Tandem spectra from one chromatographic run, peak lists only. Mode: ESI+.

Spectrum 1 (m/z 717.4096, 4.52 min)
- 586.314 / 372
- 497.271 / 535
- 444.241 / 612
- 426.232 / 542
- 398.241 / 471
- 380.188 / 341
- 343.193 / 463
- 339.198 / 403
- 313.149 / 784
- 272.157 / 436
- 254.147 / 335
- 226.121 / 399
- 201.123 / 1000
- 185.091 / 357
- 173.130 / 337
- 129.102 / 463
- 120.083 / 489
- 110.070 / 344

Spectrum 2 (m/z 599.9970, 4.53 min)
- 370.206 / 180
- 343.161 / 222
- 270.178 / 331
- 260.194 / 196
- 251.147 / 219
- 242.148 / 407
- 230.074 / 198
- 228.172 / 232
- 209.104 / 276
- 192.076 / 183
- 185.164 / 360
- 183.149 / 469
- 171.111 / 781
- 147.113 / 366
- 130.085 / 209
- 129.102 / 1000
- 120.080 / 928
- 110.070 / 455

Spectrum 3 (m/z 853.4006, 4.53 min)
- 853.399 / 364
- 648.311 / 150
- 647.816 / 187
- 622.027 / 193
- 599.280 / 256
- 598.286 / 161
- 485.241 / 167
- 412.186 / 154
- 266.119 / 291
- 265.115 / 570
- 237.122 / 1000
- 235.118 / 333
- 229.118 / 156
- 228.134 / 287
- 207.121 / 176
- 198.086 / 174
- 120.077 / 180
- 110.071 / 360

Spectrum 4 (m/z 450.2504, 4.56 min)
- 260.083 / 148
- 257.196 / 103
- 251.150 / 96
- 242.148 / 109
- 223.154 / 121
- 209.101 / 106
- 203.064 / 138
- 201.121 / 95
- 183.148 / 126
- 181.107 / 106
- 171.109 / 135
- 147.113 / 103
- 130.083 / 106
- 129.101 / 153
- 121.080 / 123
- 120.081 / 1000
- 110.071 / 293
- 103.054 / 96

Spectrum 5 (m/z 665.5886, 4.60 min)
- 623.029 / 167
- 622.025 / 1000
- 540.001 / 139
- 429.205 / 137
- 411.193 / 132
- 358.169 / 100
- 330.175 / 107
- 314.136 / 100
- 243.142 / 141
- 243.102 / 113
- 228.126 / 143
- 199.070 / 105
- 185.092 / 152
- 159.090 / 100
- 136.074 / 143
- 131.079 / 150
- 129.101 / 371
- 120.081 / 154

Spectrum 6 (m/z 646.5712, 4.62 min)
- 644.007 / 122
- 489.281 / 122
- 488.274 / 120
- 417.249 / 122
- 279.111 / 138
- 252.123 / 157
- 251.120 / 833
- 230.149 / 165
- 207.110 / 326
- 206.098 / 217
- 199.109 / 231
- 175.117 / 164
- 132.081 / 118
- 130.065 / 155
- 129.102 / 358
- 120.080 / 1000
- 110.070 / 296
- 104.054 / 166

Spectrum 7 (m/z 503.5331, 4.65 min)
- 330.165 / 240
- 284.159 / 159
- 230.149 / 202
- 217.082 / 199
- 216.135 / 165
- 198.088 / 157
- 197.127 / 224
- 195.113 / 181
- 189.085 / 229
- 175.120 / 310
- 171.113 / 192
- 169.133 / 558
- 155.080 / 248
- 143.116 / 196
- 141.065 / 158
- 129.102 / 1000
- 127.087 / 359
- 116.071 / 161

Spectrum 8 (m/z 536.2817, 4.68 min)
- 447.262 / 108
- 446.260 / 487
- 349.207 / 135
- 282.144 / 139
- 279.115 / 178
- 252.123 / 138
- 251.121 / 1000
- 248.160 / 259
- 233.164 / 136
- 207.109 / 88
- 206.099 / 476
- 199.107 / 97
- 181.096 / 114
- 171.112 / 96
- 147.112 / 112
- 132.080 / 108
- 120.081 / 600
- 104.053 / 174

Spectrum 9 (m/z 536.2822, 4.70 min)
- 447.261 / 95
- 446.260 / 469
- 349.206 / 122
- 282.144 / 140
- 279.115 / 171
- 252.123 / 138
- 251.120 / 1000
- 248.160 / 291
- 233.164 / 121
- 207.108 / 98
- 206.099 / 445
- 199.107 / 93
- 181.096 / 128
- 171.112 / 93
- 147.113 / 104
- 130.065 / 92
- 120.081 / 591
- 104.053 / 187

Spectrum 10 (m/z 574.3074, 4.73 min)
- 451.263 / 283
- 351.221 / 164
- 350.216 / 488
- 267.181 / 183
- 244.107 / 155
- 240.132 / 163
- 237.134 / 892
- 227.105 / 180
- 220.107 / 295
- 214.120 / 177
- 209.137 / 252
- 198.125 / 200
- 186.121 / 240
- 170.060 / 183
- 166.060 / 462
- 159.091 / 1000
- 129.102 / 451
- 110.071 / 388

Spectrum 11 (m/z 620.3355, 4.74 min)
- 558.014 / 337
- 541.007 / 81
- 540.004 / 1000
- 477.988 / 346
- 475.992 / 192
- 457.983 / 49
- 455.985 / 172
- 415.970 / 124
- 413.976 / 135
- 393.968 / 253
- 351.958 / 104
- 333.945 / 51
- 331.953 / 129
- 311.944 / 44
- 291.938 / 42
- 290.926 / 45
- 289.941 / 68
- 245.935 / 44

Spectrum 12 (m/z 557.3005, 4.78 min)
- 270.181 / 96
- 260.198 / 93
- 260.084 / 123
- 251.149 / 138
- 242.149 / 119
- 235.106 / 133
- 213.159 / 226
- 209.101 / 197
- 207.114 / 96
- 186.168 / 95
- 185.164 / 632
- 171.111 / 200
- 147.112 / 136
- 130.085 / 163
- 129.103 / 131
- 121.083 / 120
- 120.080 / 1000
- 110.071 / 474

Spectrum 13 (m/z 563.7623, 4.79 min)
- 497.213 / 172
- 382.185 / 130
- 382.147 / 152
- 285.135 / 152
- 265.118 / 113
- 257.137 / 134
- 238.124 / 111
- 237.122 / 1000
- 235.116 / 298
- 207.119 / 103
- 201.121 / 111
- 193.096 / 102
- 192.101 / 190
- 174.090 / 137
- 166.059 / 199
- 136.075 / 356
- 120.080 / 213
- 110.070 / 311

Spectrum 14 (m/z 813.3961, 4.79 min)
- 693.833 / 225
- 605.280 / 304
- 395.158 / 242
- 380.165 / 288
- 344.154 / 785
- 284.130 / 315
- 275.123 / 214
- 258.110 / 300
- 226.157 / 224
- 217.099 / 226
- 216.096 / 1000
- 213.086 / 676
- 199.070 / 229
- 183.148 / 331
- 181.060 / 243
- 159.093 / 213
- 156.077 / 219
- 105.065 / 501

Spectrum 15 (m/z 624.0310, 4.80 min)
- 624.033 / 20
- 622.029 / 1000
- 558.016 / 37
- 540.004 / 104
- 477.987 / 46
- 475.992 / 25
- 455.985 / 24
- 393.969 / 27

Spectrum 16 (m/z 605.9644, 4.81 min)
- 400.161 / 188
- 285.130 / 243
- 282.117 / 172
- 257.135 / 305
- 238.124 / 173
- 237.122 / 1000
- 235.118 / 655
- 233.123 / 191
- 225.098 / 162
- 207.122 / 199
- 195.089 / 165
- 183.111 / 264
- 166.059 / 275
- 136.075 / 431
- 129.102 / 661
- 120.079 / 742
- 110.071 / 956
- 101.071 / 190

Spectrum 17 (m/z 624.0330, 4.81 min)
- 624.032 / 24
- 622.029 / 1000
- 558.015 / 40
- 540.004 / 111
- 477.989 / 47
- 475.992 / 29
- 455.986 / 28
- 393.969 / 27

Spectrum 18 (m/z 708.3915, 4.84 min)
- 611.340 / 76
- 498.252 / 125
- 419.228 / 78
- 410.199 / 81
- 401.220 / 77
- 397.205 / 80
- 332.196 / 130
- 310.174 / 97
- 288.153 / 91
- 270.144 / 112
- 262.160 / 118
- 261.158 / 514
- 240.133 / 77
- 234.167 / 136
- 233.164 / 1000
- 216.133 / 180
- 129.102 / 280
- 120.080 / 635

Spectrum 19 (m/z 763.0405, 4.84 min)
- 739.960 / 107
- 471.326 / 304
- 424.183 / 150
- 355.195 / 97
- 346.138 / 239
- 320.122 / 175
- 295.142 / 276
- 284.124 / 177
- 277.116 / 223
- 268.149 / 176
- 267.148 / 729
- 246.176 / 99
- 229.117 / 145
- 226.153 / 334
- 213.085 / 236
- 207.112 / 211
- 129.102 / 354
- 120.080 / 1000

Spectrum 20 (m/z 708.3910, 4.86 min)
- 611.336 / 142
- 401.219 / 158
- 332.198 / 151
- 317.179 / 212
- 310.172 / 167
- 270.143 / 177
- 261.160 / 529
- 258.144 / 146
- 240.133 / 132
- 233.163 / 1000
- 216.133 / 230
- 213.087 / 154
- 201.085 / 144
- 199.112 / 160
- 159.091 / 221
- 129.102 / 480
- 120.080 / 919
- 102.054 / 130

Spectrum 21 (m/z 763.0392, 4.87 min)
- 695.973 / 344
- 490.182 / 261
- 424.185 / 467
- 406.170 / 287
- 320.127 / 276
- 302.121 / 253
- 295.142 / 705
- 284.127 / 376
- 268.153 / 418
- 267.146 / 1000
- 226.152 / 545
- 213.085 / 533
- 207.112 / 261
- 159.074 / 284
- 136.077 / 289
- 129.100 / 463
- 120.081 / 571
- 110.071 / 354

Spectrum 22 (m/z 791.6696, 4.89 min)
- 758.412 / 199
- 659.342 / 642
- 451.264 / 288
- 372.206 / 183
- 356.142 / 187
- 350.216 / 524
- 251.149 / 274
- 238.136 / 219
- 237.134 / 1000
- 227.102 / 203
- 220.107 / 400
- 209.139 / 204
- 186.124 / 211
- 175.120 / 218
- 166.060 / 582
- 159.090 / 378
- 129.102 / 646
- 110.071 / 270

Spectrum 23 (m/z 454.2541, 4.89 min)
- 437.212 / 272
- 324.176 / 121
- 273.116 / 265
- 263.098 / 144
- 258.146 / 102
- 248.122 / 85
- 233.163 / 287
- 211.142 / 130
- 184.150 / 106
- 183.147 / 338
- 175.118 / 500
- 158.094 / 88
- 158.054 / 97
- 121.084 / 107
- 120.080 / 1000
- 116.070 / 101
- 110.070 / 86
- 103.054 / 97

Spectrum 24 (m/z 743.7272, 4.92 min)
- 660.347 / 397
- 659.344 / 1000
- 602.322 / 253
- 430.227 / 257
- 416.258 / 207
- 412.217 / 230
- 341.180 / 231
- 313.149 / 207
- 286.174 / 201
- 258.144 / 438
- 254.149 / 188
- 201.121 / 217
- 186.124 / 329
- 183.111 / 177
- 173.091 / 184
- 159.079 / 491
- 131.082 / 273
- 129.103 / 314

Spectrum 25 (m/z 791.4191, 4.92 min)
- 660.344 / 263
- 659.342 / 556
- 451.263 / 498
- 356.144 / 173
- 350.216 / 373
- 237.134 / 1000
- 232.138 / 218
- 227.102 / 237
- 223.152 / 159
- 220.105 / 385
- 215.114 / 174
- 214.119 / 208
- 209.137 / 204
- 186.124 / 226
- 166.060 / 515
- 159.091 / 319
- 129.102 / 468
- 110.071 / 171

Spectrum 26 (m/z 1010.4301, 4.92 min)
- 643.259 / 281
- 622.030 / 238
- 573.215 / 289
- 572.215 / 636
- 502.183 / 242
- 501.181 / 1000
- 473.186 / 234
- 389.101 / 331
- 388.097 / 630
- 370.090 / 234
- 343.207 / 424
- 273.070 / 329
- 258.104 / 227
- 256.166 / 248
- 241.082 / 227
- 231.060 / 519
- 229.115 / 275
- 152.056 / 215

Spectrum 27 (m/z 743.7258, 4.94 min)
- 660.345 / 407
- 659.345 / 969
- 430.223 / 498
- 416.257 / 450
- 412.219 / 384
- 359.189 / 428
- 258.144 / 573
- 254.150 / 361
- 245.073 / 394
- 232.140 / 541
- 201.119 / 599
- 186.125 / 340
- 183.112 / 428
- 175.118 / 376
- 173.091 / 375
- 159.088 / 1000
- 131.082 / 656
- 129.102 / 560

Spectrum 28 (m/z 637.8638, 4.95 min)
- 425.715 / 140
- 326.244 / 187
- 303.177 / 115
- 256.145 / 157
- 235.139 / 120
- 228.176 / 163
- 227.174 / 1000
- 221.127 / 256
- 215.115 / 112
- 213.156 / 122
- 213.081 / 116
- 199.181 / 520
- 175.119 / 199
- 173.125 / 111
- 171.145 / 163
- 159.092 / 123
- 136.075 / 389
- 129.100 / 271

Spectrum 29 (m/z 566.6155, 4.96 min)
- 332.112 / 211
- 304.156 / 187
- 263.107 / 193
- 254.111 / 200
- 235.109 / 257
- 219.112 / 232
- 213.118 / 219
- 204.123 / 182
- 203.067 / 185
- 202.085 / 203
- 191.117 / 344
- 181.096 / 222
- 175.118 / 363
- 166.061 / 192
- 159.090 / 238
- 144.063 / 197
- 129.101 / 420
- 120.080 / 1000

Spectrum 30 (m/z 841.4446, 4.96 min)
- 682.352 / 319
- 522.243 / 269
- 451.268 / 458
- 428.220 / 271
- 397.240 / 266
- 283.137 / 273
- 244.107 / 273
- 237.137 / 1000
- 229.117 / 516
- 217.081 / 357
- 209.133 / 261
- 185.091 / 353
- 166.060 / 523
- 160.089 / 266
- 159.095 / 355
- 129.102 / 415
- 120.081 / 420
- 110.071 / 324

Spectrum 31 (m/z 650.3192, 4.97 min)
- 623.288 / 285
- 622.294 / 355
- 594.293 / 271
- 446.258 / 622
- 436.233 / 267
- 365.189 / 358
- 266.122 / 491
- 248.160 / 397
- 244.092 / 316
- 209.102 / 277
- 181.098 / 306
- 173.091 / 282
- 160.079 / 383
- 147.113 / 486
- 136.074 / 955
- 129.102 / 474
- 120.081 / 572
- 110.071 / 1000

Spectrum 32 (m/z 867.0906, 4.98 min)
- 867.090 / 325
- 561.295 / 446
- 446.262 / 876
- 436.229 / 413
- 427.182 / 339
- 408.237 / 397
- 365.192 / 438
- 355.126 / 314
- 284.120 / 369
- 276.112 / 320
- 248.162 / 306
- 243.133 / 336
- 226.111 / 336
- 209.102 / 342
- 182.108 / 402
- 136.074 / 410
- 120.081 / 542
- 110.070 / 1000

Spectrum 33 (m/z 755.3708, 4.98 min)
- 622.027 / 446
- 540.010 / 318
- 439.186 / 263
- 285.154 / 247
- 272.174 / 265
- 212.063 / 249
- 203.099 / 375
- 187.068 / 268
- 177.103 / 249
- 175.117 / 538
- 167.116 / 359
- 159.089 / 437
- 158.041 / 389
- 156.076 / 247
- 136.075 / 272
- 129.100 / 1000
- 120.080 / 664
- 112.087 / 279

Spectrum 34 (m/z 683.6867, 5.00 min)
- 622.027 / 234
- 480.215 / 223
- 361.222 / 184
- 355.186 / 174
- 242.146 / 264
- 229.114 / 264
- 221.126 / 175
- 201.122 / 228
- 191.122 / 191
- 191.102 / 168
- 183.110 / 260
- 171.113 / 967
- 169.132 / 284
- 129.101 / 491
- 127.086 / 223
- 121.082 / 181
- 120.080 / 1000
- 110.070 / 312

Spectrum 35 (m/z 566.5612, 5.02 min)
- 359.151 / 408
- 331.160 / 283
- 315.161 / 186
- 260.086 / 379
- 258.106 / 271
- 244.127 / 240
- 240.096 / 559
- 237.118 / 258
- 228.133 / 198
- 219.149 / 195
- 215.134 / 184
- 212.102 / 223
- 183.074 / 442
- 157.095 / 432
- 143.116 / 429
- 129.101 / 1000
- 120.081 / 215
- 110.071 / 186

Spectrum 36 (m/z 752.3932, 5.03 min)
- 451.265 / 319
- 351.220 / 260
- 350.215 / 544
- 298.134 / 294
- 258.107 / 373
- 244.090 / 252
- 237.133 / 1000
- 220.106 / 245
- 189.122 / 596
- 185.091 / 249
- 169.130 / 274
- 166.062 / 308
- 159.090 / 307
- 155.082 / 225
- 136.074 / 224
- 129.101 / 634
- 120.080 / 294
- 110.069 / 224

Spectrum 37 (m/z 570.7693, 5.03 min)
- 485.242 / 117
- 383.148 / 111
- 382.184 / 125
- 285.133 / 106
- 266.117 / 110
- 265.119 / 270
- 244.136 / 142
- 237.123 / 1000
- 235.118 / 372
- 207.122 / 128
- 201.118 / 154
- 192.099 / 114
- 169.096 / 120
- 159.089 / 169
- 136.074 / 461
- 135.064 / 132
- 129.101 / 165
- 120.080 / 207

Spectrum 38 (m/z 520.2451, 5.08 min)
- 400.155 / 114
- 382.185 / 182
- 364.175 / 144
- 285.134 / 183
- 265.120 / 151
- 258.141 / 139
- 257.137 / 155
- 238.123 / 141
- 237.122 / 1000
- 235.118 / 565
- 231.150 / 130
- 193.102 / 110
- 192.103 / 223
- 174.093 / 103
- 166.060 / 189
- 136.075 / 524
- 120.080 / 300
- 110.071 / 375

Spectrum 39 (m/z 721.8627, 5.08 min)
- 650.835 / 220
- 555.276 / 203
- 322.191 / 339
- 258.143 / 278
- 251.151 / 239
- 243.133 / 218
- 242.148 / 451
- 235.108 / 230
- 213.083 / 320
- 192.078 / 245
- 174.071 / 199
- 171.112 / 1000
- 167.080 / 268
- 166.087 / 230
- 141.063 / 201
- 129.102 / 411
- 120.080 / 676
- 104.052 / 218

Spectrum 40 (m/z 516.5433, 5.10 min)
- 336.120 / 443
- 313.148 / 329
- 272.163 / 381
- 254.149 / 265
- 237.122 / 634
- 235.115 / 306
- 221.092 / 322
- 201.123 / 619
- 193.095 / 381
- 187.106 / 604
- 173.129 / 819
- 166.061 / 283
- 157.097 / 346
- 136.075 / 945
- 130.085 / 306
- 129.103 / 1000
- 120.080 / 482
- 110.071 / 300

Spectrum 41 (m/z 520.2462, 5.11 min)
- 501.257 / 206
- 382.184 / 358
- 285.137 / 332
- 283.142 / 246
- 257.140 / 333
- 237.122 / 1000
- 235.116 / 528
- 207.123 / 274
- 195.089 / 208
- 192.102 / 503
- 187.110 / 269
- 181.106 / 211
- 167.091 / 198
- 160.077 / 227
- 136.076 / 667
- 129.101 / 204
- 120.081 / 402
- 110.071 / 621

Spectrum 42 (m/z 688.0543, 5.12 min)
- 602.018 / 1000
- 582.018 / 472
- 540.007 / 270
- 490.247 / 297
- 430.225 / 261
- 276.149 / 331
- 244.127 / 440
- 242.184 / 423
- 229.118 / 366
- 215.139 / 490
- 185.089 / 320
- 175.115 / 310
- 159.076 / 678
- 157.134 / 400
- 136.076 / 347
- 129.103 / 621
- 120.081 / 556
- 110.071 / 276

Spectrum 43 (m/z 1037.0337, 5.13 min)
- 785.913 / 509
- 729.396 / 504
- 557.248 / 434
- 543.308 / 978
- 503.247 / 376
- 430.228 / 1000
- 428.212 / 706
- 412.211 / 417
- 341.181 / 434
- 315.126 / 698
- 313.148 / 359
- 258.145 / 406
- 258.108 / 456
- 244.089 / 376
- 201.086 / 466
- 159.078 / 451
- 129.101 / 439
- 120.082 / 339

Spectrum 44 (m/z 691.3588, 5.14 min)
- 602.020 / 498
- 541.001 / 364
- 540.003 / 646
- 455.984 / 263
- 372.179 / 263
- 341.136 / 304
- 258.142 / 447
- 254.151 / 340
- 238.122 / 280
- 213.086 / 462
- 212.101 / 306
- 201.123 / 378
- 185.129 / 273
- 159.075 / 290
- 157.094 / 268
- 143.082 / 275
- 129.102 / 1000
- 120.081 / 375

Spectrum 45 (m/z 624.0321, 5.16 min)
- 624.031 / 26
- 622.029 / 1000
- 558.014 / 43
- 540.004 / 134
- 477.987 / 50
- 475.992 / 27
- 455.985 / 21
- 415.971 / 20
- 413.975 / 21
- 393.969 / 34

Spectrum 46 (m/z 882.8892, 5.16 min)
- 756.342 / 323
- 697.270 / 259
- 644.256 / 309
- 643.248 / 509
- 582.261 / 295
- 573.228 / 238
- 572.216 / 755
- 525.216 / 269
- 502.175 / 232
- 501.180 / 970
- 473.184 / 523
- 438.180 / 249
- 389.097 / 259
- 388.096 / 1000
- 273.071 / 259
- 231.061 / 416
- 201.126 / 236
- 129.101 / 465

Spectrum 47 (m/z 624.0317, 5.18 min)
- 622.029 / 1000
- 558.015 / 46
- 540.005 / 121
- 477.988 / 50
- 475.992 / 30
- 455.986 / 26
- 393.969 / 33

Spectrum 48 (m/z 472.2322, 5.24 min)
- 461.218 / 119
- 381.163 / 125
- 330.181 / 292
- 318.164 / 133
- 300.149 / 168
- 279.116 / 343
- 252.122 / 220
- 251.119 / 1000
- 235.107 / 198
- 233.163 / 239
- 231.097 / 138
- 221.112 / 134
- 206.098 / 425
- 199.106 / 148
- 185.090 / 239
- 171.110 / 203
- 120.079 / 421
- 104.053 / 210

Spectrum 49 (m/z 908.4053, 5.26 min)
- 756.338 / 292
- 572.212 / 847
- 501.178 / 914
- 473.188 / 434
- 388.097 / 1000
- 343.201 / 576
- 273.069 / 580
- 265.117 / 393
- 256.165 / 292
- 244.107 / 540
- 244.089 / 310
- 231.060 / 342
- 185.091 / 308
- 159.091 / 344
- 136.074 / 673
- 130.049 / 357
- 129.101 / 942
- 120.080 / 488

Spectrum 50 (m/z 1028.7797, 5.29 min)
- 686.306 / 390
- 685.293 / 495
- 614.273 / 482
- 544.227 / 323
- 543.223 / 645
- 531.233 / 300
- 515.237 / 373
- 458.236 / 630
- 430.146 / 645
- 343.208 / 425
- 301.101 / 590
- 259.089 / 1000
- 256.165 / 667
- 241.081 / 288
- 231.098 / 452
- 172.060 / 567
- 157.130 / 327
- 129.100 / 612

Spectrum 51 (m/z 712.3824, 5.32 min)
- 533.322 / 207
- 428.213 / 249
- 359.154 / 220
- 357.175 / 458
- 329.180 / 304
- 315.166 / 160
- 260.095 / 193
- 258.107 / 875
- 244.128 / 285
- 240.097 / 1000
- 216.132 / 171
- 183.076 / 407
- 175.119 / 259
- 171.112 / 172
- 143.117 / 210
- 136.075 / 223
- 129.102 / 774
- 114.055 / 162

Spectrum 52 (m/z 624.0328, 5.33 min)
- 624.033 / 20
- 622.030 / 1000
- 558.014 / 39
- 540.005 / 102
- 477.988 / 46
- 475.992 / 22
- 455.987 / 22
- 393.969 / 35
- 331.954 / 20

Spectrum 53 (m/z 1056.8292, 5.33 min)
- 1017.586 / 281
- 782.452 / 298
- 520.260 / 239
- 496.236 / 244
- 492.259 / 236
- 373.187 / 530
- 344.182 / 487
- 262.103 / 275
- 261.109 / 277
- 260.105 / 1000
- 244.092 / 234
- 243.081 / 273
- 215.139 / 609
- 201.124 / 231
- 187.143 / 604
- 149.074 / 576
- 129.102 / 625
- 104.054 / 377

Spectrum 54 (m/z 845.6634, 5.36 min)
- 733.456 / 235
- 732.954 / 178
- 668.908 / 194
- 401.166 / 194
- 373.187 / 316
- 300.116 / 216
- 260.105 / 933
- 244.092 / 193
- 243.132 / 245
- 215.138 / 306
- 201.123 / 258
- 197.126 / 178
- 187.143 / 531
- 149.074 / 290
- 136.075 / 233
- 129.101 / 1000
- 120.081 / 158
- 104.052 / 205

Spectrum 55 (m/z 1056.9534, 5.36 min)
- 492.263 / 177
- 443.250 / 271
- 374.202 / 187
- 373.187 / 429
- 261.109 / 283
- 260.105 / 1000
- 244.088 / 177
- 243.078 / 342
- 240.134 / 197
- 232.106 / 191
- 229.117 / 179
- 215.139 / 330
- 201.122 / 242
- 187.144 / 419
- 175.118 / 226
- 149.073 / 327
- 129.102 / 468
- 104.054 / 256

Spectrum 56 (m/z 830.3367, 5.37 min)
- 358.151 / 199
- 329.143 / 83
- 243.142 / 175
- 240.134 / 130
- 240.096 / 290
- 233.163 / 133
- 217.137 / 126
- 201.123 / 119
- 200.105 / 98
- 186.121 / 107
- 159.090 / 134
- 136.076 / 235
- 130.052 / 92
- 129.102 / 1000
- 129.066 / 119
- 120.081 / 521
- 110.071 / 212
- 102.055 / 93

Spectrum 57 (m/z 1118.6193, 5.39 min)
- 1118.629 / 336
- 766.416 / 214
- 694.317 / 307
- 622.019 / 282
- 588.376 / 250
- 560.383 / 239
- 532.263 / 479
- 531.254 / 1000
- 520.260 / 336
- 489.307 / 289
- 426.315 / 210
- 385.190 / 336
- 367.181 / 208
- 284.140 / 205
- 258.105 / 323
- 201.124 / 237
- 147.072 / 212
- 129.101 / 406

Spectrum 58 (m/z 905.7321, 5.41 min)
- 501.250 / 136
- 358.153 / 144
- 260.106 / 120
- 258.108 / 190
- 245.078 / 145
- 242.186 / 143
- 241.100 / 120
- 240.100 / 331
- 234.164 / 126
- 217.137 / 131
- 201.117 / 247
- 173.129 / 186
- 167.091 / 160
- 159.094 / 158
- 136.075 / 317
- 129.101 / 1000
- 129.068 / 122
- 120.080 / 346

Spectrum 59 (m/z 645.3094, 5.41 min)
- 479.235 / 81
- 392.200 / 226
- 366.201 / 75
- 348.190 / 94
- 280.117 / 119
- 279.114 / 701
- 253.116 / 236
- 252.124 / 103
- 251.120 / 1000
- 229.153 / 163
- 207.106 / 77
- 206.099 / 172
- 201.123 / 159
- 173.128 / 91
- 166.086 / 128
- 136.075 / 74
- 120.082 / 198
- 104.054 / 70

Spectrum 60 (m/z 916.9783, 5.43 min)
- 326.241 / 179
- 326.174 / 138
- 258.111 / 143
- 244.090 / 153
- 240.094 / 169
- 235.143 / 143
- 230.145 / 167
- 227.099 / 202
- 214.161 / 123
- 213.159 / 1000
- 199.108 / 174
- 186.125 / 166
- 185.164 / 842
- 183.146 / 157
- 136.074 / 441
- 129.102 / 679
- 120.082 / 198
- 110.070 / 159

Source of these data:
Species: Homo sapiens
Instrument: maXis
Material: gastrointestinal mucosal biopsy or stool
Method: aqueous extract, maXis
Study: Human dataset
MassIVE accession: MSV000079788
